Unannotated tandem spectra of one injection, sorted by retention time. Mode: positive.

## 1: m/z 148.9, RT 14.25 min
mass/charge | 101.8 | 104.7 | 115.3 | 116.6 | 120.7 | 130.1 | 134.6 | 148.7
INTENSITY | 112 | 64 | 37 | 999 | 25 | 22 | 109 | 166

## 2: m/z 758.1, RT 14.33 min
mass/charge | 264.5 | 266.9 | 280.9 | 282.6 | 284.9 | 297.9 | 298.6 | 312.7 | 325.0 | 327.2 | 340.3 | 340.9 | 342.3 | 344.4 | 354.9 | 358.1 | 358.7 | 371.8 | 372.6 | 414.8 | 428.9 | 446.0 | 460.1 | 460.8 | 502.8 | 639.1 | 675.8 | 696.1
INTENSITY | 26 | 129 | 467 | 34 | 30 | 234 | 999 | 232 | 89 | 22 | 23 | 119 | 54 | 125 | 70 | 313 | 193 | 70 | 108 | 53 | 434 | 43 | 36 | 23 | 621 | 28 | 29 | 31

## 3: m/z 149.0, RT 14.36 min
mass/charge | 79.0 | 116.6 | 129.8 | 134.6 | 142.9 | 148.7
INTENSITY | 30 | 999 | 140 | 350 | 36 | 99

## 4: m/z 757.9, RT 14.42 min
mass/charge | 264.7 | 266.7 | 270.7 | 281.0 | 282.8 | 297.0 | 298.5 | 342.4 | 344.7 | 354.8 | 358.4 | 371.1 | 414.8 | 416.7 | 428.8 | 432.1 | 444.9 | 446.0 | 460.3 | 465.0 | 488.9 | 502.8 | 533.0 | 660.5 | 665.0 | 671.1 | 672.8 | 677.9
INTENSITY | 34 | 115 | 161 | 91 | 392 | 97 | 999 | 164 | 233 | 80 | 389 | 56 | 217 | 89 | 354 | 43 | 64 | 90 | 55 | 44 | 41 | 188 | 96 | 101 | 110 | 42 | 67 | 45

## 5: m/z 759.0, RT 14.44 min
mass/charge | 238.0 | 264.9 | 266.7 | 268.0 | 268.8 | 281.0 | 282.4 | 283.7 | 296.8 | 298.5 | 299.6 | 311.6 | 312.6 | 325.3 | 341.0 | 342.4 | 344.5 | 354.8 | 356.6 | 358.5 | 372.8 | 414.8 | 415.9 | 428.8 | 429.9 | 445.7 | 502.8 | 503.8
INTENSITY | 32 | 44 | 105 | 26 | 52 | 138 | 57 | 22 | 61 | 999 | 103 | 24 | 82 | 36 | 26 | 29 | 53 | 61 | 42 | 406 | 57 | 131 | 33 | 266 | 79 | 28 | 386 | 67

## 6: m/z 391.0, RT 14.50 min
mass/charge | 112.7 | 149.0 | 163.1 | 166.1 | 166.8 | 180.7 | 259.5 | 260.4 | 278.7 | 295.0
INTENSITY | 64 | 999 | 19 | 41 | 428 | 27 | 21 | 114 | 583 | 10

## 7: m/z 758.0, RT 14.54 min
mass/charge | 249.0 | 265.1 | 266.9 | 280.9 | 282.7 | 294.8 | 296.6 | 298.5 | 312.5 | 325.2 | 326.9 | 340.7 | 344.3 | 356.8 | 358.4 | 372.4 | 386.5 | 414.8 | 428.8 | 446.3 | 460.4 | 502.8 | 520.4 | 571.6 | 639.5 | 643.3 | 688.3 | 739.8
INTENSITY | 63 | 81 | 325 | 382 | 103 | 27 | 24 | 999 | 209 | 69 | 37 | 81 | 72 | 57 | 577 | 34 | 24 | 79 | 410 | 70 | 43 | 146 | 53 | 27 | 57 | 89 | 22 | 37

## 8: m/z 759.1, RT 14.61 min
mass/charge | 249.1 | 265.1 | 266.9 | 267.7 | 280.9 | 282.2 | 282.8 | 284.0 | 284.7 | 296.8 | 297.4 | 298.5 | 299.5 | 312.8 | 325.2 | 343.5 | 344.6 | 354.8 | 355.9 | 356.9 | 358.5 | 359.5 | 414.9 | 428.8 | 429.8 | 460.4 | 502.7 | 503.7
INTENSITY | 27 | 27 | 97 | 31 | 167 | 117 | 74 | 36 | 28 | 52 | 49 | 999 | 130 | 103 | 39 | 46 | 49 | 98 | 30 | 26 | 302 | 73 | 210 | 379 | 64 | 26 | 510 | 173

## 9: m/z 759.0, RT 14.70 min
mass/charge | 264.9 | 266.0 | 266.8 | 269.1 | 281.0 | 282.5 | 283.6 | 284.7 | 298.5 | 299.6 | 312.7 | 325.0 | 341.0 | 344.6 | 345.5 | 354.7 | 356.1 | 356.7 | 358.5 | 372.6 | 414.8 | 415.9 | 428.8 | 429.8 | 445.9 | 502.7 | 503.8 | 577.8
INTENSITY | 50 | 24 | 72 | 25 | 239 | 139 | 19 | 42 | 999 | 170 | 125 | 34 | 27 | 32 | 20 | 50 | 26 | 34 | 316 | 47 | 91 | 16 | 324 | 32 | 22 | 467 | 81 | 20

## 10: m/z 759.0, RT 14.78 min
mass/charge | 238.6 | 248.9 | 264.9 | 266.8 | 281.0 | 282.6 | 284.7 | 297.9 | 298.6 | 299.7 | 312.5 | 313.7 | 340.8 | 343.9 | 354.8 | 357.3 | 358.5 | 359.6 | 372.5 | 386.7 | 414.8 | 428.8 | 429.8 | 445.2 | 446.0 | 502.8 | 503.7 | 710.3
INTENSITY | 25 | 27 | 53 | 145 | 215 | 132 | 59 | 218 | 999 | 105 | 131 | 55 | 43 | 31 | 97 | 32 | 333 | 25 | 39 | 26 | 137 | 424 | 70 | 28 | 38 | 396 | 33 | 59

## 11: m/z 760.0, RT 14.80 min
mass/charge | 266.7 | 267.7 | 268.9 | 269.9 | 281.0 | 282.0 | 283.0 | 284.1 | 285.2 | 298.6 | 299.6 | 300.6 | 312.6 | 342.7 | 344.3 | 355.1 | 358.4 | 359.5 | 360.5 | 414.9 | 415.9 | 428.8 | 429.8 | 430.9 | 502.8 | 503.8 | 504.8 | 506.5
INTENSITY | 113 | 49 | 41 | 35 | 207 | 169 | 98 | 50 | 47 | 999 | 344 | 92 | 113 | 34 | 35 | 75 | 238 | 166 | 35 | 66 | 38 | 198 | 295 | 89 | 227 | 386 | 69 | 40

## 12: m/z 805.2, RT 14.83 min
mass/charge | 356.0 | 412.4 | 413.1 | 414.1 | 443.0 | 490.9 | 624.5 | 641.2 | 648.3 | 737.1 | 738.7 | 741.4 | 754.4 | 756.2 | 776.8
INTENSITY | 19 | 23 | 999 | 879 | 23 | 70 | 11 | 26 | 54 | 12 | 33 | 39 | 39 | 47 | 128

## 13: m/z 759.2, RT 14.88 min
mass/charge | 266.9 | 267.8 | 281.0 | 282.1 | 282.7 | 284.0 | 285.9 | 297.1 | 297.8 | 298.5 | 299.6 | 312.6 | 325.1 | 326.0 | 327.2 | 344.2 | 354.9 | 358.4 | 359.6 | 372.9 | 414.9 | 415.9 | 428.9 | 429.9 | 445.7 | 502.8 | 503.8 | 534.5
INTENSITY | 127 | 41 | 286 | 52 | 73 | 45 | 31 | 35 | 77 | 999 | 142 | 142 | 85 | 29 | 27 | 62 | 73 | 227 | 97 | 38 | 121 | 49 | 298 | 47 | 28 | 448 | 109 | 45

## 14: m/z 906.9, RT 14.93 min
mass/charge | 281.0 | 284.6 | 294.9 | 296.9 | 298.7 | 312.6 | 325.0 | 327.0 | 332.4 | 340.6 | 341.8 | 342.5 | 343.5 | 344.6 | 354.9 | 356.3 | 357.7 | 358.5 | 359.5 | 386.6 | 402.9 | 414.9 | 428.9 | 429.9 | 460.1 | 470.9 | 502.6 | 869.8
INTENSITY | 56 | 92 | 75 | 38 | 107 | 40 | 93 | 37 | 56 | 67 | 44 | 50 | 46 | 46 | 436 | 109 | 134 | 581 | 65 | 89 | 47 | 89 | 999 | 58 | 46 | 65 | 64 | 61

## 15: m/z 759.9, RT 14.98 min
mass/charge | 267.0 | 280.9 | 282.0 | 282.9 | 284.6 | 297.0 | 297.9 | 298.6 | 299.6 | 300.6 | 312.6 | 313.7 | 340.8 | 344.6 | 345.5 | 354.9 | 355.9 | 358.4 | 359.7 | 372.3 | 384.6 | 386.5 | 415.9 | 428.8 | 429.8 | 502.9 | 503.8 | 504.8
INTENSITY | 118 | 200 | 132 | 186 | 85 | 83 | 107 | 999 | 310 | 158 | 177 | 74 | 57 | 74 | 69 | 72 | 54 | 237 | 113 | 52 | 58 | 51 | 111 | 156 | 285 | 151 | 450 | 79

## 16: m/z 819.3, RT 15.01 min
mass/charge | 229.0 | 334.6 | 545.4 | 562.8 | 640.0 | 707.9 | 740.6 | 744.7 | 783.6 | 785.8 | 790.6 | 819.5
INTENSITY | 213 | 143 | 441 | 69 | 174 | 999 | 108 | 539 | 641 | 67 | 500 | 827

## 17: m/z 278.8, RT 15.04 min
mass/charge | 122.7 | 149.0 | 166.8 | 204.6 | 210.0 | 234.9 | 236.1 | 246.8 | 250.1 | 259.9 | 260.9 | 265.6
INTENSITY | 109 | 841 | 656 | 999 | 41 | 201 | 56 | 54 | 324 | 123 | 110 | 77

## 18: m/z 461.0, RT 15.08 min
mass/charge | 196.4 | 236.7 | 274.3 | 312.6 | 316.9 | 349.0 | 355.8 | 365.9 | 386.0 | 413.8 | 428.6 | 442.2
INTENSITY | 285 | 200 | 190 | 497 | 150 | 229 | 378 | 999 | 120 | 189 | 159 | 731

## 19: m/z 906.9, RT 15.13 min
mass/charge | 281.0 | 283.1 | 295.1 | 299.0 | 325.1 | 340.6 | 341.9 | 344.7 | 354.8 | 357.8 | 358.6 | 369.0 | 372.5 | 373.6 | 400.9 | 406.5 | 414.9 | 416.1 | 427.8 | 428.8 | 429.8 | 490.0 | 502.4 | 503.1 | 503.7 | 517.2 | 713.2 | 863.7
INTENSITY | 45 | 47 | 68 | 33 | 152 | 60 | 50 | 27 | 250 | 82 | 837 | 31 | 51 | 35 | 39 | 32 | 80 | 30 | 51 | 999 | 186 | 28 | 53 | 59 | 26 | 33 | 31 | 33

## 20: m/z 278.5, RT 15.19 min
mass/charge | 149.0 | 150.4 | 166.6 | 204.6 | 209.0 | 233.0 | 235.8 | 260.2 | 263.0 | 264.6 | 268.8 | 274.5 | 278.3
INTENSITY | 718 | 379 | 307 | 999 | 76 | 190 | 456 | 393 | 298 | 149 | 330 | 377 | 50

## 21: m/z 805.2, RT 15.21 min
mass/charge | 322.0 | 413.0 | 414.1 | 420.1 | 562.4 | 693.8 | 772.5 | 775.3 | 776.3 | 804.9
INTENSITY | 26 | 999 | 718 | 34 | 53 | 56 | 22 | 119 | 77 | 46

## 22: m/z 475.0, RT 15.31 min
mass/charge | 236.4 | 254.1 | 268.2 | 279.4 | 316.6 | 317.3 | 333.3 | 334.6 | 336.0 | 348.6 | 349.6 | 351.3 | 352.2 | 362.8 | 364.4 | 365.7 | 366.5 | 369.6 | 370.7 | 376.2 | 378.9 | 380.2 | 380.9 | 383.8 | 394.4 | 404.4 | 446.5 | 457.1
INTENSITY | 36 | 31 | 30 | 30 | 45 | 81 | 110 | 734 | 40 | 207 | 30 | 158 | 999 | 306 | 25 | 220 | 444 | 88 | 53 | 19 | 19 | 219 | 25 | 41 | 93 | 54 | 34 | 19

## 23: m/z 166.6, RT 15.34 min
mass/charge | 73.7 | 119.9 | 121.0 | 124.8 | 147.7 | 148.9 | 149.6 | 151.4 | 152.6 | 162.7 | 166.5
INTENSITY | 65 | 870 | 167 | 150 | 83 | 999 | 173 | 23 | 57 | 203 | 99

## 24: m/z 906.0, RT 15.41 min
mass/charge | 264.8 | 267.0 | 268.8 | 284.7 | 285.6 | 298.5 | 325.0 | 340.9 | 342.3 | 354.8 | 356.9 | 358.5 | 372.4 | 390.3 | 413.0 | 414.8 | 428.9 | 442.2 | 502.6 | 577.0 | 632.0 | 711.4 | 741.1 | 811.3 | 881.9 | 887.2 | 888.1 | 905.7
INTENSITY | 49 | 66 | 24 | 52 | 25 | 70 | 121 | 44 | 242 | 485 | 57 | 378 | 22 | 28 | 22 | 29 | 999 | 32 | 61 | 27 | 42 | 98 | 39 | 32 | 52 | 33 | 45 | 31

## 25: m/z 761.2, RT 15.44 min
mass/charge | 266.7 | 280.9 | 282.8 | 284.5 | 286.8 | 297.2 | 298.0 | 298.6 | 299.5 | 300.5 | 311.8 | 312.6 | 314.7 | 327.2 | 344.2 | 358.5 | 359.5 | 360.6 | 414.8 | 416.9 | 429.0 | 429.8 | 430.8 | 431.7 | 502.9 | 503.8 | 504.7 | 505.9
INTENSITY | 137 | 255 | 242 | 157 | 66 | 97 | 81 | 999 | 423 | 660 | 83 | 140 | 104 | 92 | 79 | 249 | 116 | 240 | 180 | 165 | 202 | 129 | 312 | 99 | 98 | 115 | 600 | 112

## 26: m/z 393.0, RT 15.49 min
mass/charge | 113.6 | 149.0 | 149.9 | 150.8 | 162.9 | 163.9 | 166.0 | 166.7 | 167.8 | 168.8 | 180.7 | 258.8 | 260.4 | 261.5 | 278.8 | 279.8 | 280.9 | 299.9 | 347.2 | 373.6
INTENSITY | 13 | 999 | 790 | 46 | 54 | 57 | 15 | 724 | 261 | 17 | 20 | 12 | 154 | 230 | 464 | 736 | 18 | 30 | 11 | 13

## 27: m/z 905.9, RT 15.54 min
mass/charge | 266.5 | 284.6 | 298.6 | 312.8 | 325.2 | 326.5 | 342.4 | 344.4 | 354.8 | 356.6 | 357.5 | 358.5 | 368.7 | 372.5 | 386.7 | 418.0 | 428.9 | 436.0 | 444.9 | 459.9 | 503.0 | 520.5 | 595.4 | 754.2 | 827.1 | 860.8 | 868.2 | 888.3
INTENSITY | 33 | 199 | 93 | 19 | 171 | 15 | 75 | 62 | 288 | 76 | 181 | 613 | 106 | 48 | 38 | 17 | 999 | 25 | 102 | 59 | 114 | 17 | 55 | 35 | 20 | 46 | 65 | 30

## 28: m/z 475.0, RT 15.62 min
mass/charge | 186.3 | 250.5 | 317.1 | 333.8 | 334.6 | 347.9 | 348.6 | 350.4 | 351.7 | 352.5 | 357.3 | 358.1 | 363.0 | 364.1 | 365.4 | 366.4 | 368.1 | 377.2 | 379.3 | 380.3 | 385.6 | 391.6 | 392.3 | 393.3 | 394.3 | 395.6 | 410.8 | 475.1
INTENSITY | 41 | 145 | 81 | 127 | 882 | 125 | 288 | 182 | 488 | 999 | 51 | 53 | 45 | 41 | 193 | 800 | 73 | 67 | 57 | 544 | 75 | 53 | 59 | 42 | 172 | 83 | 46 | 144

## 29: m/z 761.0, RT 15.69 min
mass/charge | 268.9 | 281.1 | 282.7 | 284.6 | 298.6 | 299.7 | 300.5 | 312.8 | 313.5 | 314.6 | 344.4 | 357.0 | 357.9 | 358.8 | 359.6 | 360.6 | 373.5 | 414.8 | 416.9 | 428.9 | 430.0 | 430.8 | 447.2 | 502.8 | 503.8 | 504.8 | 505.9 | 722.2
INTENSITY | 85 | 107 | 191 | 59 | 999 | 387 | 532 | 76 | 97 | 103 | 86 | 74 | 85 | 150 | 133 | 143 | 59 | 123 | 66 | 182 | 253 | 225 | 62 | 134 | 196 | 311 | 121 | 62

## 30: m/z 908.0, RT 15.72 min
mass/charge | 266.8 | 282.8 | 284.7 | 298.2 | 325.2 | 327.1 | 341.8 | 342.8 | 344.6 | 354.9 | 355.8 | 357.0 | 358.4 | 359.5 | 360.6 | 372.8 | 415.5 | 428.8 | 429.8 | 430.8 | 461.2 | 502.7 | 503.6 | 518.5 | 705.0 | 750.0 | 888.6 | 889.7
INTENSITY | 78 | 48 | 111 | 264 | 128 | 68 | 65 | 66 | 81 | 224 | 346 | 120 | 885 | 324 | 183 | 40 | 42 | 999 | 669 | 189 | 110 | 98 | 44 | 50 | 41 | 42 | 68 | 45

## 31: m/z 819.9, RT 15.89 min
mass/charge | 535.5 | 621.1 | 661.2 | 701.7 | 707.2 | 715.0 | 760.6 | 769.1 | 773.5 | 784.4 | 788.3
INTENSITY | 657 | 560 | 460 | 183 | 748 | 350 | 380 | 746 | 850 | 957 | 999

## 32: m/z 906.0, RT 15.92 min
mass/charge | 280.8 | 284.1 | 284.8 | 294.9 | 297.4 | 298.6 | 309.0 | 312.1 | 323.1 | 325.0 | 340.8 | 342.5 | 354.8 | 357.9 | 358.5 | 367.9 | 372.4 | 386.3 | 418.5 | 428.1 | 428.8 | 460.1 | 502.8 | 747.6 | 759.4 | 869.2 | 889.3 | 905.6
INTENSITY | 41 | 46 | 54 | 24 | 52 | 118 | 53 | 72 | 25 | 90 | 47 | 97 | 507 | 49 | 387 | 38 | 33 | 44 | 31 | 39 | 999 | 47 | 129 | 30 | 24 | 44 | 42 | 26

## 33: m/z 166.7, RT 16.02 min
mass/charge | 75.1 | 104.9 | 120.0 | 121.1 | 133.5 | 134.5 | 147.5 | 149.0 | 150.0 | 162.8
INTENSITY | 90 | 172 | 702 | 53 | 268 | 166 | 68 | 999 | 29 | 95

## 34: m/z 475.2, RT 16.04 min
mass/charge | 222.5 | 316.9 | 334.0 | 334.7 | 339.6 | 347.7 | 348.6 | 350.1 | 351.2 | 352.3 | 356.1 | 363.1 | 364.2 | 365.3 | 366.4 | 367.7 | 369.4 | 373.2 | 377.5 | 379.9 | 380.5 | 383.1 | 394.4 | 398.6 | 409.6 | 412.0 | 418.9 | 475.0
INTENSITY | 36 | 47 | 109 | 445 | 27 | 35 | 116 | 206 | 97 | 999 | 17 | 130 | 108 | 43 | 508 | 104 | 24 | 50 | 63 | 192 | 285 | 23 | 269 | 19 | 24 | 39 | 19 | 64

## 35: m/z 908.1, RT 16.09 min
mass/charge | 264.8 | 284.7 | 298.5 | 325.0 | 326.2 | 327.2 | 342.0 | 343.1 | 344.5 | 354.8 | 356.0 | 356.7 | 357.7 | 358.5 | 359.5 | 360.5 | 372.5 | 373.5 | 386.3 | 404.2 | 414.5 | 428.8 | 429.8 | 430.8 | 460.1 | 461.6 | 502.8 | 876.6
INTENSITY | 51 | 53 | 193 | 138 | 72 | 52 | 71 | 277 | 80 | 321 | 184 | 74 | 77 | 586 | 336 | 125 | 226 | 51 | 59 | 64 | 87 | 999 | 662 | 272 | 106 | 74 | 63 | 64

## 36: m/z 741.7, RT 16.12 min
mass/charge | 255.8 | 277.9 | 359.2 | 438.9 | 439.9 | 455.8 | 468.8 | 496.1 | 509.8 | 549.2 | 553.0 | 594.1 | 646.1 | 660.6 | 672.0 | 680.7 | 704.9 | 711.3 | 741.3
INTENSITY | 216 | 131 | 110 | 136 | 131 | 69 | 109 | 253 | 198 | 448 | 167 | 228 | 243 | 234 | 289 | 172 | 229 | 105 | 999

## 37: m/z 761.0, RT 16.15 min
mass/charge | 266.9 | 268.9 | 280.9 | 282.0 | 282.8 | 298.0 | 298.7 | 299.6 | 300.6 | 312.8 | 313.7 | 314.7 | 342.3 | 344.5 | 346.6 | 358.4 | 359.5 | 360.6 | 374.6 | 386.9 | 414.9 | 428.7 | 429.9 | 430.8 | 502.8 | 503.8 | 504.8 | 505.8
INTENSITY | 184 | 75 | 354 | 108 | 219 | 301 | 999 | 449 | 536 | 156 | 96 | 130 | 95 | 130 | 105 | 207 | 340 | 197 | 80 | 79 | 94 | 182 | 277 | 244 | 243 | 156 | 634 | 163

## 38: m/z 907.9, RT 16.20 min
mass/charge | 267.0 | 298.0 | 300.3 | 325.1 | 340.9 | 342.1 | 344.6 | 345.5 | 354.8 | 355.9 | 356.8 | 357.9 | 358.6 | 359.6 | 360.7 | 372.7 | 373.6 | 374.8 | 415.0 | 416.0 | 428.8 | 429.8 | 430.8 | 461.7 | 663.1 | 875.4 | 889.1 | 907.6
INTENSITY | 71 | 70 | 47 | 140 | 94 | 58 | 59 | 64 | 473 | 321 | 61 | 162 | 677 | 107 | 50 | 180 | 79 | 43 | 37 | 72 | 999 | 725 | 223 | 47 | 42 | 88 | 47 | 71

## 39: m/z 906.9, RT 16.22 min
mass/charge | 266.9 | 283.8 | 284.6 | 298.5 | 299.6 | 325.0 | 325.7 | 327.2 | 341.0 | 343.7 | 345.8 | 354.9 | 356.3 | 358.0 | 358.6 | 359.6 | 369.9 | 372.7 | 373.6 | 386.8 | 414.4 | 428.8 | 429.8 | 460.2 | 502.8 | 711.5 | 762.5 | 874.0
INTENSITY | 18 | 19 | 44 | 126 | 24 | 111 | 54 | 12 | 62 | 24 | 16 | 260 | 86 | 227 | 313 | 59 | 27 | 66 | 30 | 82 | 12 | 999 | 163 | 17 | 35 | 19 | 24 | 49

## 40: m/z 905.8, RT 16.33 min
mass/charge | 280.7 | 284.6 | 297.2 | 298.5 | 324.8 | 325.4 | 340.7 | 341.9 | 344.4 | 354.2 | 354.8 | 357.0 | 358.5 | 368.6 | 372.6 | 386.3 | 402.9 | 412.8 | 414.9 | 428.8 | 450.1 | 460.5 | 507.8 | 579.1 | 721.8 | 848.7 | 859.2 | 869.4
INTENSITY | 69 | 100 | 16 | 108 | 43 | 69 | 32 | 59 | 44 | 39 | 250 | 33 | 426 | 32 | 186 | 13 | 28 | 21 | 95 | 999 | 46 | 94 | 49 | 57 | 41 | 63 | 26 | 51

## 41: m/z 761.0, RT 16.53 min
mass/charge | 266.9 | 268.0 | 280.9 | 282.1 | 282.9 | 298.6 | 299.7 | 300.6 | 312.8 | 313.7 | 314.5 | 325.1 | 340.7 | 342.6 | 357.9 | 358.5 | 359.3 | 360.3 | 414.8 | 416.8 | 428.9 | 429.9 | 430.8 | 431.9 | 502.8 | 503.9 | 504.8 | 505.9
INTENSITY | 75 | 102 | 262 | 127 | 278 | 999 | 561 | 651 | 184 | 92 | 226 | 120 | 96 | 99 | 74 | 221 | 209 | 174 | 129 | 121 | 149 | 359 | 431 | 196 | 242 | 213 | 869 | 170

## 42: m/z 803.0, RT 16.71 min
mass/charge | 285.3 | 382.8 | 411.1 | 413.3 | 439.3 | 442.0 | 518.5 | 533.5 | 561.7 | 577.9 | 592.1 | 622.9 | 627.0 | 629.3 | 646.3 | 670.1 | 730.3 | 758.3 | 770.0 | 770.7 | 784.1 | 787.3
INTENSITY | 193 | 244 | 57 | 999 | 40 | 137 | 176 | 379 | 101 | 69 | 47 | 440 | 115 | 136 | 74 | 73 | 119 | 251 | 359 | 94 | 221 | 109

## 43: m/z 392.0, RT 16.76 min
mass/charge | 112.5 | 120.7 | 149.0 | 150.0 | 163.1 | 166.8 | 180.5 | 259.5 | 260.5 | 261.6 | 278.0 | 278.8 | 279.7
INTENSITY | 27 | 23 | 999 | 36 | 24 | 529 | 56 | 30 | 152 | 17 | 42 | 633 | 30

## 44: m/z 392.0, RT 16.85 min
mass/charge | 112.6 | 148.3 | 149.0 | 150.0 | 162.8 | 165.4 | 166.1 | 166.7 | 167.8 | 180.7 | 181.8 | 258.6 | 260.0 | 260.6 | 277.7 | 278.7 | 279.7
INTENSITY | 29 | 13 | 999 | 25 | 23 | 10 | 11 | 530 | 14 | 19 | 11 | 16 | 90 | 97 | 24 | 690 | 41

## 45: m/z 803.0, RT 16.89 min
mass/charge | 271.6 | 292.4 | 327.3 | 373.2 | 413.1 | 429.0 | 442.4 | 615.0 | 672.4 | 675.2 | 676.3 | 688.2 | 690.9 | 702.0 | 729.0 | 769.8 | 770.5 | 771.3 | 788.7 | 803.3
INTENSITY | 116 | 570 | 145 | 136 | 53 | 539 | 872 | 785 | 398 | 261 | 340 | 349 | 356 | 304 | 191 | 999 | 317 | 387 | 442 | 326

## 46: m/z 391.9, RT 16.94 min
mass/charge | 112.6 | 149.0 | 150.1 | 163.0 | 166.7 | 180.5 | 259.8 | 260.5 | 278.7 | 279.8
INTENSITY | 60 | 999 | 22 | 21 | 491 | 18 | 28 | 160 | 732 | 14

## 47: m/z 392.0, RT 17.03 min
mass/charge | 112.6 | 149.0 | 150.3 | 163.0 | 166.0 | 166.8 | 180.8 | 259.2 | 260.5 | 261.6 | 277.7 | 278.7 | 279.9
INTENSITY | 31 | 999 | 27 | 39 | 21 | 537 | 22 | 26 | 148 | 19 | 35 | 694 | 43

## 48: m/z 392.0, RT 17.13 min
mass/charge | 112.8 | 149.0 | 150.1 | 163.0 | 166.8 | 180.9 | 260.4 | 278.7 | 333.0
INTENSITY | 19 | 999 | 12 | 21 | 500 | 22 | 189 | 781 | 11

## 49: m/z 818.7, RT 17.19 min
mass/charge | 298.5 | 495.7 | 522.2 | 649.1 | 667.9 | 719.4 | 750.7 | 771.7 | 784.7 | 818.4
INTENSITY | 158 | 809 | 52 | 338 | 194 | 123 | 651 | 999 | 710 | 426

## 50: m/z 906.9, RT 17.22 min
mass/charge | 266.9 | 284.7 | 298.6 | 312.7 | 325.0 | 341.0 | 342.2 | 343.2 | 354.8 | 355.9 | 356.9 | 357.6 | 358.4 | 359.6 | 372.5 | 386.5 | 387.6 | 389.5 | 414.6 | 428.1 | 428.8 | 429.7 | 444.7 | 460.4 | 502.9 | 503.7 | 856.1 | 870.0
INTENSITY | 27 | 61 | 96 | 32 | 98 | 64 | 51 | 17 | 320 | 44 | 21 | 20 | 479 | 117 | 102 | 47 | 30 | 21 | 40 | 41 | 999 | 114 | 32 | 102 | 46 | 30 | 33 | 34

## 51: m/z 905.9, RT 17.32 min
mass/charge | 281.0 | 284.7 | 298.5 | 302.6 | 324.9 | 340.9 | 342.0 | 344.9 | 354.8 | 356.8 | 358.0 | 358.6 | 370.7 | 372.8 | 385.7 | 414.9 | 428.7 | 445.9 | 460.4 | 462.5 | 502.9 | 547.4 | 576.4 | 725.2 | 824.0 | 859.9 | 887.4 | 889.3
INTENSITY | 15 | 51 | 93 | 22 | 100 | 110 | 72 | 15 | 358 | 56 | 123 | 383 | 21 | 53 | 19 | 53 | 999 | 56 | 83 | 32 | 61 | 16 | 44 | 25 | 35 | 25 | 17 | 19

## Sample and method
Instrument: LCQ Advantage
Preparation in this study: Culture extracts fractionated into seven fractions (A-G), each run in triplicate; LC-MS/MS on an LCQ Advantage ion trap.
Run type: medium control
Treatment: taurolithocholic acid (TLCA)
Dataset: Biofilm inhibitor taurolithocholic acid alters colony morphology, specialized metabolism, and virulence of Pseudomonas aeruginosa
